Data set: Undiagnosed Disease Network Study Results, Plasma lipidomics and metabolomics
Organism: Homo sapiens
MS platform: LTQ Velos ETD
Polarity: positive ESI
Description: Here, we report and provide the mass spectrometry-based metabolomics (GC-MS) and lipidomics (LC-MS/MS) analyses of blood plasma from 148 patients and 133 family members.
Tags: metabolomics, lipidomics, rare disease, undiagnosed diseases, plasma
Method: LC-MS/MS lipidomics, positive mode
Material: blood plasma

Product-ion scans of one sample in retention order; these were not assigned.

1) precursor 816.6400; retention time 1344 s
184.0618 | 100; 185.0534 | 25; 186.0402 | 8; 757.6644 | 2; 760.6343 | 3; 773.5856 | 6; 797.6758 | 2; 798.8153 | 5

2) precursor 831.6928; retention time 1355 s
184.0818 | 100; 813.8561 | 10

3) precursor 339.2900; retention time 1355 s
83.0887 | 11; 95.1206 | 29; 107.1324 | 6; 109.0986 | 20; 121.1097 | 25; 123.0810 | 11; 125.1583 | 6; 135.1140 | 29; 137.1337 | 5; 139.0881 | 4; 149.1389 | 19; 151.1833 | 8; 153.1030 | 4; 163.1556 | 12; 165.1543 | 9; 167.2158 | 4; 177.1751 | 10; 209.1346 | 4; 247.2779 | 60; 265.2673 | 100; 303.3166 | 6; 321.2712 | 21

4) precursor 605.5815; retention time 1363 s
299.2610 | 59; 300.3167 | 2; 346.3641 | 53; 569.7756 | 5; 570.6325 | 68; 586.9757 | 2; 588.5971 | 100

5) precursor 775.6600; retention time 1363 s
184.1055 | 100; 185.0617 | 19; 186.0714 | 3; 756.7937 | 16; 757.7946 | 6

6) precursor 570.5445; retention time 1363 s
121.1442 | 4; 123.1305 | 5; 125.1526 | 3; 135.1191 | 10; 137.1353 | 5; 149.1143 | 7; 163.1989 | 3; 172.2232 | 4; 207.2183 | 5; 225.2134 | 52; 254.3097 | 26; 271.3301 | 12; 272.3190 | 100; 272.9902 | 3; 299.2780 | 43; 327.3776 | 3; 328.3752 | 19; 496.5837 | 11; 552.5994 | 3; 553.4979 | 5

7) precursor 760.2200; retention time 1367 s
149.0445 | 100; 184.0728 | 35; 221.0838 | 58; 225.0425 | 39; 239.0941 | 21; 281.0502 | 91; 282.0505 | 34; 283.0475 | 37; 299.0608 | 85; 300.0616 | 36; 301.0581 | 39; 341.0167 | 55; 342.0170 | 25; 343.0151 | 35; 355.0687 | 38; 357.0670 | 33; 359.0274 | 53; 360.0278 | 30; 361.0253 | 42; 415.0356 | 41; 416.0360 | 26; 417.0337 | 49

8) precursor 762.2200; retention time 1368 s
149.0445 | 100; 151.0412 | 37; 184.0730 | 73; 221.0837 | 48; 223.0802 | 32; 225.0425 | 33; 281.0502 | 62; 282.0508 | 43; 283.0475 | 81; 299.0610 | 61; 300.0611 | 41; 301.0578 | 66; 341.0165 | 30; 342.0170 | 28; 343.0150 | 52; 357.0663 | 42; 359.0290 | 26; 360.0279 | 36; 361.0254 | 60; 417.0333 | 56; 418.0331 | 28; 638.5822 | 50

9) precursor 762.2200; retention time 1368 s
281.0490 | 64; 282.0616 | 46; 283.0624 | 85; 284.0701 | 24; 285.0466 | 18; 299.0717 | 16; 300.0104 | 16; 301.0440 | 25; 343.0397 | 18; 357.1051 | 18; 429.1229 | 13; 430.1829 | 24; 431.1125 | 57; 432.1153 | 34; 433.1216 | 36; 503.1741 | 13; 504.1705 | 32; 505.1818 | 100; 506.1790 | 82; 507.1614 | 94; 638.6588 | 78; 745.0934 | 14

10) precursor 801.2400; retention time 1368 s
184.0900 | 100; 185.0361 | 14; 782.8192 | 20; 783.7590 | 4

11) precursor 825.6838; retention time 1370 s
184.0456 | 100; 642.6357 | 2; 764.7260 | 5; 765.7046 | 29; 766.6447 | 46; 796.0411 | 3; 796.7900 | 2; 807.7484 | 23

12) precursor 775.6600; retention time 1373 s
124.9995 | 3; 184.0729 | 100; 185.0764 | 13; 186.0771 | 2; 198.0886 | 11

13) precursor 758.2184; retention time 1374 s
147.0654 | 13; 149.0445 | 76; 167.0548 | 11; 184.0729 | 32; 207.0317 | 7; 221.0838 | 53; 223.0630 | 4; 225.0424 | 36; 239.0945 | 20; 266.9983 | 5; 281.0503 | 100; 285.0086 | 16; 299.0609 | 100; 326.9655 | 9; 341.0168 | 67; 344.9756 | 20; 355.0692 | 53; 359.0275 | 72; 400.9843 | 6; 415.0355 | 64; 429.0876 | 22; 475.0019 | 9

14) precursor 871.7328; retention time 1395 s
426.3304 | 3; 573.7013 | 4; 597.5543 | 3; 604.8870 | 3; 633.5569 | 10; 687.6810 | 9; 688.7099 | 100; 741.5222 | 3; 752.7120 | 5; 768.7059 | 3; 809.9353 | 4; 810.7719 | 3; 811.8663 | 19; 812.7202 | 66; 813.8083 | 15; 835.9873 | 7; 842.5274 | 4; 847.4850 | 3; 851.7623 | 3; 852.8137 | 4; 853.9586 | 21; 854.8121 | 3

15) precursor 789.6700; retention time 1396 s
184.0824 | 100; 185.0383 | 17; 186.0266 | 2; 770.7017 | 17; 771.7352 | 6

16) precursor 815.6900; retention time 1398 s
184.0815 | 100; 185.0798 | 26; 186.0918 | 9; 797.0179 | 3; 797.8358 | 26

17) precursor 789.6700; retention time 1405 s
184.0722 | 100; 185.0641 | 17; 186.0722 | 3; 770.8009 | 16; 771.8586 | 9

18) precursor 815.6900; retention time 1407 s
184.0839 | 100; 185.0779 | 31; 186.1055 | 9; 796.9377 | 5; 797.8245 | 29

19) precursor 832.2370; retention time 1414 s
147.0653 | 5; 149.0445 | 31; 167.0549 | 5; 207.0319 | 4; 221.0838 | 44; 225.0423 | 17; 239.0942 | 18; 266.9984 | 7; 281.0502 | 40; 285.0086 | 21; 295.1019 | 2; 299.0608 | 40; 326.9648 | 4; 341.0168 | 21; 344.9756 | 8; 355.0690 | 100; 359.0273 | 21; 400.9835 | 11; 415.0353 | 22; 418.9937 | 5; 429.0874 | 6; 489.0539 | 2

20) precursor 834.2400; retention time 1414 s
149.0445 | 53; 221.0837 | 60; 222.0843 | 16; 223.0795 | 14; 225.0424 | 26; 239.0942 | 23; 281.0501 | 46; 282.0502 | 16; 283.0473 | 17; 285.0083 | 25; 299.0607 | 49; 300.0607 | 16; 301.0583 | 20; 341.0161 | 22; 355.0690 | 100; 356.0696 | 53; 357.0665 | 67; 359.0276 | 20; 360.0286 | 11; 361.0254 | 15; 415.0354 | 17; 417.0339 | 20

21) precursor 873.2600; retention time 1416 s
253.0925 | 10; 309.3587 | 17; 455.3158 | 13; 591.0327 | 13; 603.6789 | 17; 689.7150 | 38; 690.6147 | 13; 703.9106 | 13; 710.6833 | 17; 748.8613 | 13; 799.4770 | 11; 811.8813 | 12; 813.1179 | 51; 813.7570 | 100; 814.7850 | 33; 827.3370 | 13; 829.6318 | 15; 837.1579 | 15; 837.9191 | 14; 838.7126 | 12; 854.9377 | 66; 855.8610 | 57

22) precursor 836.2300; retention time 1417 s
146.9816 | 12; 149.0444 | 9; 221.0833 | 10; 222.0842 | 3; 223.0803 | 5; 225.0429 | 4; 239.0939 | 4; 281.0497 | 6; 282.0491 | 3; 283.0476 | 5; 299.0613 | 5; 301.0576 | 7; 355.0695 | 10; 356.0690 | 8; 357.0669 | 16; 358.0671 | 6; 359.0634 | 5; 417.0341 | 4; 652.5990 | 100; 653.6031 | 13; 776.5907 | 36; 777.5934 | 6

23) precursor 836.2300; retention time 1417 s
281.0932 | 4; 282.0732 | 2; 283.0836 | 5; 355.1092 | 12; 356.1394 | 11; 357.1527 | 24; 358.1392 | 8; 359.0886 | 6; 431.2045 | 3; 505.1748 | 4; 506.1224 | 3; 507.1794 | 3; 652.7073 | 5; 776.7491 | 100; 777.7218 | 46; 819.1560 | 3

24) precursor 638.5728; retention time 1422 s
283.2624 | 99; 311.2934 | 100

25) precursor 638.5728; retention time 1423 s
283.2594 | 83; 311.3103 | 100; 328.3474 | 4; 339.2960 | 3; 341.3293 | 2; 356.4256 | 4; 603.6692 | 3; 620.6825 | 3

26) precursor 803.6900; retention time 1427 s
184.0866 | 100; 185.0634 | 17; 186.0908 | 2; 784.8595 | 20; 785.8613 | 6

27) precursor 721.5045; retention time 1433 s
184.0511 | 13; 283.3054 | 19; 449.3426 | 12; 451.4374 | 14; 465.3502 | 20; 493.4212 | 12; 556.5589 | 18; 575.6271 | 13; 589.4170 | 12; 591.3943 | 31; 597.4902 | 22; 607.6016 | 14; 617.3691 | 15; 622.6220 | 20; 647.5421 | 21; 660.7762 | 18; 661.5663 | 72; 663.6089 | 38; 685.3628 | 22; 702.6784 | 42; 703.5789 | 100; 704.5624 | 24

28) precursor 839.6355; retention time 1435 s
146.9816 | 8; 162.9554 | 100; 184.0729 | 63; 215.1273 | 3; 280.2632 | 3; 283.2628 | 5; 311.2950 | 4; 319.2231 | 5; 600.6073 | 4; 618.6148 | 3; 654.6165 | 3; 655.6166 | 15; 656.5454 | 5; 656.6366 | 9; 659.6558 | 2; 762.5020 | 3; 774.5440 | 9; 779.6124 | 6; 780.5626 | 51

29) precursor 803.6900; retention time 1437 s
184.0317 | 100; 185.0502 | 14; 784.7879 | 14; 785.7791 | 7

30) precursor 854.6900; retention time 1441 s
184.0603 | 100; 185.0671 | 12; 794.7277 | 30; 795.7241 | 30; 824.4846 | 4; 836.8171 | 2

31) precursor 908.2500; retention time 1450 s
221.1544 | 4; 267.0413 | 6; 281.0800 | 12; 282.0485 | 5; 283.0764 | 5; 299.0342 | 4; 341.0578 | 23; 342.0664 | 12; 343.0477 | 13; 355.0947 | 60; 356.0937 | 32; 357.0833 | 32; 358.9535 | 6; 359.9924 | 4; 429.1339 | 100; 430.1406 | 68; 431.0578 | 78; 503.1150 | 6; 504.1550 | 6; 505.1299 | 6; 890.1046 | 5; 891.1976 | 9

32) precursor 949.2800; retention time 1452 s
502.3691 | 35; 604.5297 | 34; 651.3811 | 71; 658.0797 | 26; 667.7358 | 39; 687.5289 | 38; 691.6989 | 41; 710.5527 | 27; 786.3535 | 28; 817.7562 | 50; 837.8446 | 45; 838.9356 | 31; 840.3345 | 32; 863.7389 | 75; 888.7190 | 70; 889.7037 | 93; 890.8672 | 41; 910.9925 | 39; 913.8157 | 81; 919.3956 | 30; 930.7867 | 96; 931.8573 | 100

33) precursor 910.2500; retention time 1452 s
149.0444 | 96; 221.0840 | 100; 222.0840 | 37; 223.0804 | 50; 225.0425 | 65; 227.0388 | 33; 239.0936 | 35; 281.0501 | 56; 283.0479 | 43; 299.0608 | 48; 301.0584 | 46; 341.0159 | 66; 342.0164 | 46; 343.0146 | 83; 355.0686 | 84; 356.0700 | 67; 357.0670 | 99; 358.0655 | 36; 359.0287 | 59; 360.0274 | 42; 361.0255 | 73; 431.0857 | 35

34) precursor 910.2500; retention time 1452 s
268.9711 | 5; 281.0550 | 9; 282.1155 | 6; 283.1062 | 7; 341.0559 | 9; 342.0194 | 13; 342.9919 | 20; 344.1176 | 6; 355.0422 | 29; 356.0602 | 27; 357.0623 | 52; 358.0434 | 16; 359.0978 | 15; 429.0742 | 36; 430.1027 | 46; 431.1234 | 100; 432.0952 | 45; 433.0576 | 35; 505.2183 | 7; 891.7030 | 6; 892.5769 | 9; 893.2104 | 12

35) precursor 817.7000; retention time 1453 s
184.0873 | 100; 185.0747 | 23; 186.0853 | 8; 798.8909 | 7; 799.8270 | 23

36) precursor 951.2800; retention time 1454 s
523.3634 | 28; 566.0760 | 25; 611.5313 | 18; 639.5275 | 20; 665.0138 | 18; 677.7531 | 40; 792.8131 | 23; 820.2590 | 20; 833.3218 | 31; 837.9240 | 31; 839.0251 | 55; 862.7365 | 25; 874.8161 | 27; 877.8962 | 35; 891.7787 | 26; 892.8018 | 76; 893.8047 | 22; 914.9446 | 23; 916.2017 | 18; 932.1534 | 21; 932.9879 | 75; 933.8815 | 100

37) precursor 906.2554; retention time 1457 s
124.9996 | 3; 147.0652 | 3; 149.0445 | 22; 167.0548 | 3; 184.0729 | 100; 185.0766 | 11; 207.0318 | 3; 221.0838 | 31; 225.0424 | 20; 239.0943 | 14; 266.9985 | 4; 281.0502 | 20; 285.0090 | 14; 299.0609 | 20; 341.0170 | 32; 344.9761 | 3; 355.0691 | 51; 359.0275 | 35; 400.9837 | 9; 415.0358 | 10; 418.9945 | 4; 429.0873 | 16

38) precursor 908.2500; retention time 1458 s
149.0444 | 77; 184.0727 | 90; 221.0837 | 98; 225.0422 | 56; 239.0939 | 38; 279.1464 | 29; 281.0499 | 45; 285.0085 | 30; 299.0601 | 45; 341.0162 | 67; 342.0168 | 25; 343.0145 | 40; 355.0685 | 100; 356.0700 | 47; 357.0664 | 48; 359.0274 | 76; 360.0273 | 28; 361.0245 | 43; 429.0852 | 27; 430.0857 | 22; 431.0848 | 30; 633.3890 | 45

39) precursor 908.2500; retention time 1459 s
267.0414 | 7; 281.0888 | 15; 341.1382 | 24; 342.0613 | 12; 343.1129 | 13; 355.0614 | 58; 356.1267 | 25; 357.1227 | 38; 359.0756 | 8; 429.1313 | 100; 430.1517 | 62; 431.1163 | 100; 503.1140 | 9; 504.2305 | 7; 505.1844 | 10; 633.5529 | 49; 634.5897 | 15; 652.9833 | 7; 871.7603 | 28; 872.8813 | 14; 889.7538 | 27; 890.9694 | 33

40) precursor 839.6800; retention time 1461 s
146.9815 | 10; 654.6143 | 13; 655.6173 | 65; 656.6213 | 73; 778.6042 | 5; 779.6101 | 70; 780.6125 | 100; 839.6868 | 28

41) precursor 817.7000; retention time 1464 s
184.0755 | 100; 185.0810 | 24; 186.1187 | 9; 693.9513 | 3; 799.0295 | 5; 799.8622 | 33

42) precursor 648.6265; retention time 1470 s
264.2911 | 2; 280.2140 | 2; 612.6133 | 2; 618.6948 | 3; 630.6602 | 100; 631.5740 | 6; 648.6208 | 51

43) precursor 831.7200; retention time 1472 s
184.0495 | 100; 185.0694 | 26; 186.0710 | 10; 771.6689 | 5; 772.7573 | 3; 812.8170 | 7; 813.8353 | 31

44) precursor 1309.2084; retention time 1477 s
709.4571 | 3; 1025.2722 | 3; 1026.3401 | 4; 1099.1646 | 4; 1100.1750 | 13; 1114.3730 | 5; 1187.2681 | 11; 1188.2302 | 61; 1202.2301 | 5; 1247.0228 | 2; 1276.2349 | 100; 1277.1144 | 3; 1290.6915 | 3; 1291.5465 | 12; 1292.3182 | 36

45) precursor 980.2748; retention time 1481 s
147.0652 | 14; 149.0446 | 82; 167.0548 | 14; 207.0321 | 13; 221.0839 | 97; 225.0424 | 67; 239.0944 | 37; 266.9983 | 10; 281.0503 | 95; 285.0090 | 32; 295.1018 | 7; 299.0610 | 94; 326.9650 | 12; 341.0169 | 86; 344.9755 | 18; 355.0692 | 100; 359.0275 | 82; 400.9837 | 16; 415.0355 | 48; 418.9947 | 6; 429.0882 | 28; 475.0026 | 12

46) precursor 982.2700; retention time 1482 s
149.0443 | 89; 221.0835 | 100; 222.0845 | 21; 225.0426 | 63; 239.0943 | 40; 281.0499 | 92; 283.0471 | 24; 285.0090 | 26; 299.0606 | 77; 300.0614 | 27; 301.0574 | 23; 341.0161 | 81; 342.0189 | 30; 343.0151 | 25; 355.0688 | 81; 356.0680 | 39; 357.0662 | 37; 359.0266 | 72; 360.0270 | 23; 361.0240 | 31; 415.0350 | 32; 417.0335 | 23

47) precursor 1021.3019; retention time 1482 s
414.3477 | 25; 427.3391 | 27; 513.3450 | 40; 579.4442 | 19; 697.5703 | 19; 724.3535 | 28; 819.0344 | 20; 827.0098 | 22; 872.7842 | 20; 891.9717 | 26; 914.6689 | 19; 933.8922 | 25; 938.0276 | 37; 951.2643 | 21; 961.9407 | 61; 976.2623 | 24; 977.0882 | 52; 986.5045 | 29; 987.1901 | 33; 987.8638 | 34; 1003.9412 | 100; 1004.7748 | 70

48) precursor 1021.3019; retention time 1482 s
233.2090 | 21; 633.5085 | 22; 663.8351 | 100; 693.7662 | 28; 719.8572 | 80; 740.8005 | 23; 804.3298 | 20; 818.6157 | 30; 840.0513 | 28; 851.8909 | 29; 852.8168 | 19; 907.8224 | 59; 909.8865 | 28; 936.7478 | 31; 960.8027 | 76; 961.7231 | 55; 962.8030 | 41; 979.0321 | 77; 982.7697 | 35; 985.8331 | 30; 989.1872 | 32; 1004.3037 | 25

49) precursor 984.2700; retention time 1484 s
281.0566 | 44; 282.0771 | 26; 283.0613 | 36; 299.0962 | 15; 341.0967 | 19; 342.1054 | 16; 343.0211 | 27; 355.1211 | 35; 356.1429 | 27; 357.1378 | 37; 358.1093 | 13; 429.1979 | 44; 430.1190 | 44; 431.1143 | 100; 432.1999 | 39; 433.0940 | 19; 503.1621 | 26; 504.1493 | 32; 505.1600 | 84; 506.2648 | 41; 507.2253 | 31; 967.2842 | 26

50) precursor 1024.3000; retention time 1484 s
240.8197 | 20; 327.3358 | 27; 603.8822 | 18; 701.3669 | 18; 712.5765 | 17; 823.6967 | 18; 851.5934 | 29; 921.8132 | 21; 949.7704 | 21; 961.9675 | 25; 963.7864 | 15; 964.7240 | 25; 966.2111 | 17; 967.1663 | 28; 976.6981 | 30; 978.0966 | 40; 981.1935 | 27; 988.0216 | 32; 988.9256 | 58; 997.0324 | 16; 1006.0788 | 100; 1006.9648 | 32

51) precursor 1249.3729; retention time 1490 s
123.0630 | 6; 166.0359 | 5; 172.1037 | 6; 194.9763 | 6; 223.0623 | 6; 237.0785 | 100; 238.0791 | 16; 239.0767 | 11; 260.9221 | 6; 311.0953 | 7; 386.9878 | 6; 486.7877 | 5; 663.4352 | 5; 670.5539 | 6; 984.1409 | 6; 1124.7531 | 7

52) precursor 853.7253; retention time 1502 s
313.3340 | 4; 505.4496 | 3; 523.4771 | 9; 541.5248 | 5; 557.4994 | 2; 561.5239 | 3; 571.5330 | 5; 577.5267 | 3; 579.5441 | 5; 597.5588 | 100; 599.4617 | 5; 613.5406 | 5; 615.5690 | 2; 727.6761 | 4; 741.7242 | 6; 755.7428 | 6; 769.7283 | 4; 783.7841 | 4; 793.6646 | 4; 794.7261 | 7; 835.7734 | 30

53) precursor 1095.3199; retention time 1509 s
614.7626 | 26; 791.7183 | 29; 849.8237 | 25; 857.8419 | 25; 907.5319 | 29; 935.5356 | 27; 966.0283 | 32; 977.5010 | 32; 997.8494 | 34; 1035.5981 | 65; 1036.3181 | 61; 1037.0609 | 53; 1048.9856 | 29; 1049.7258 | 33; 1058.9524 | 25; 1059.7926 | 25; 1066.3083 | 30; 1075.1909 | 100; 1075.9669 | 74; 1077.3135 | 65; 1078.0308 | 92; 1080.9830 | 42

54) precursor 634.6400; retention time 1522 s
252.2682 | 11; 253.2716 | 12; 254.2748 | 3; 264.2679 | 81; 265.2711 | 100; 266.2737 | 25; 282.2784 | 22; 283.2819 | 24; 284.2839 | 6; 368.3877 | 6; 369.3913 | 3; 615.6252 | 3; 616.6356 | 12; 634.6426 | 5

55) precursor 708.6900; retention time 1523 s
341.2462 | 8; 409.3886 | 7; 411.3704 | 8; 437.3950 | 6; 578.4778 | 10; 603.6094 | 8; 620.5043 | 7; 632.7242 | 26; 645.6882 | 6; 648.4981 | 19; 649.4449 | 10; 650.7247 | 69; 652.5365 | 8; 662.7202 | 13; 663.5749 | 85; 664.3479 | 10; 665.4141 | 6; 672.7911 | 14; 673.6923 | 7; 689.7487 | 11; 690.7633 | 100; 691.6319 | 47

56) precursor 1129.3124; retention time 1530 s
149.0446 | 87; 167.0548 | 17; 221.0840 | 100; 222.0843 | 22; 225.0425 | 78; 239.0944 | 44; 281.0505 | 75; 282.0507 | 22; 285.0089 | 47; 299.0612 | 74; 300.0617 | 20; 341.0171 | 63; 342.0171 | 24; 343.0158 | 20; 355.0693 | 83; 356.0698 | 34; 357.0670 | 28; 359.0277 | 67; 360.0279 | 27; 361.0255 | 20; 400.9836 | 16; 415.0355 | 20

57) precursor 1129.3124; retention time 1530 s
149.0445 | 78; 167.0549 | 15; 221.0839 | 100; 222.0842 | 20; 225.0424 | 73; 239.0942 | 37; 266.9987 | 15; 281.0503 | 71; 282.0507 | 25; 285.0089 | 44; 299.0609 | 72; 300.0613 | 22; 341.0170 | 66; 342.0176 | 24; 344.9758 | 17; 355.0692 | 93; 356.0697 | 44; 359.0275 | 72; 360.0279 | 28; 400.9836 | 20; 415.0356 | 27; 429.0874 | 16

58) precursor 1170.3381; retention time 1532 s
510.4770 | 40; 554.7910 | 61; 624.7750 | 14; 677.6852 | 100; 691.7711 | 35; 748.0783 | 41; 843.2287 | 16; 851.5115 | 74; 930.8890 | 50; 937.6740 | 54; 939.1157 | 58; 967.8720 | 71; 1020.8323 | 29; 1041.1106 | 33; 1100.1481 | 31; 1111.2253 | 16; 1136.2131 | 31; 1148.0403 | 27; 1151.2112 | 18; 1153.4092 | 93; 1154.3469 | 35; 1156.9076 | 32

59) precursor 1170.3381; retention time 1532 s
658.5869 | 20; 775.8094 | 35; 802.9301 | 30; 843.8529 | 26; 896.9311 | 40; 897.9446 | 27; 942.1418 | 19; 956.0198 | 40; 978.5968 | 21; 990.6444 | 27; 1034.1221 | 35; 1068.1079 | 45; 1082.0175 | 22; 1082.6631 | 22; 1085.0764 | 51; 1107.9565 | 36; 1108.7018 | 40; 1110.1871 | 64; 1123.7819 | 22; 1141.7622 | 100; 1152.1176 | 19; 1153.1172 | 72

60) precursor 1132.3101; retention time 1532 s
149.0446 | 96; 221.0838 | 100; 222.0841 | 36; 223.0797 | 31; 225.0424 | 80; 239.0940 | 38; 281.0502 | 64; 282.0512 | 30; 283.0473 | 32; 285.0097 | 34; 299.0612 | 65; 300.0613 | 31; 301.0580 | 29; 341.0175 | 47; 342.0173 | 38; 343.0154 | 33; 355.0686 | 73; 356.0701 | 50; 357.0660 | 63; 359.0295 | 46; 360.0273 | 32; 361.0241 | 40
